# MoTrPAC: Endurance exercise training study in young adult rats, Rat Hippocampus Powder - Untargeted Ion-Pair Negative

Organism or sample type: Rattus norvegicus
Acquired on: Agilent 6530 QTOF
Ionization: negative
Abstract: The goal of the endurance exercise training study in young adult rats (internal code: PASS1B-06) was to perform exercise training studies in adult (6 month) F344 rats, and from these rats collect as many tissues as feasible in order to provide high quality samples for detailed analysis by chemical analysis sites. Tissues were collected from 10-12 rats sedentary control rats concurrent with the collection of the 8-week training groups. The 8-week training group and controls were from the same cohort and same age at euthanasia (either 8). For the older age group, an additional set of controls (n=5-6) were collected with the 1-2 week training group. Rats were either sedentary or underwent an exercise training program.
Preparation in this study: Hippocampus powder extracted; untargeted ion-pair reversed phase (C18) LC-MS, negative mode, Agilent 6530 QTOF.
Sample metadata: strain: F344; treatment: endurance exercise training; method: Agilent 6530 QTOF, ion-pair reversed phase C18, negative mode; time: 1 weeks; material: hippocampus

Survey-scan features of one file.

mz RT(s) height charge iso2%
947.970 1024 2.1e3 2 -
734.507 1024 1.9e3 1 -
626.547 1024 1.6e3 - -
802.613 1024 1.5e3 - -
696.255 1024 1.2e3 - -
430.248 1024 1.0e3 - -
958.966 1025 2.1e3 2 -
878.554 1025 1.4e3 - -
1069.596 1025 1.3e3 2 -
931.526 1025 9.7e2 - -
937.481 1026 1.7e3 2 -
935.562 1026 1.2e3 - -
927.965 1026 9.6e2 - -
957.473 1027 1.6e3 2 -
977.911 1027 1.1e3 - -
615.534 1027 1.1e3 - -
1105.537 1028 3.6e3 - -
494.326 1028 1.3e3 - -
836.624 1028 1.2e3 - -
925.562 1028 1.0e3 - -
738.504 1028 9.5e2 - -
309.280 1029 3.2e3 1 -
564.344 1029 2.5e3 - -
1160.503 1029 2.0e3 - -
391.285 1029 1.2e3 - -
572.313 1029 1.1e3 - -
713.626 1029 1.1e3 - -
1158.516 1030 9.1e2 - -
1106.538 1031 1.5e3 2 -
835.529 1031 1.4e3 - -
446.330 1032 3.2e3 - -
1105.040 1032 3.1e3 1 33
1137.511 1032 3.1e3 2 -
886.577 1032 2.0e3 - -
957.621 1032 1.8e3 - -
1115.026 1032 1.3e3 2 -
853.549 1032 1.1e3 - -
925.551 1032 9.4e2 - -
1076.028 1033 2.7e3 - -
1180.003 1033 1.6e3 2 -
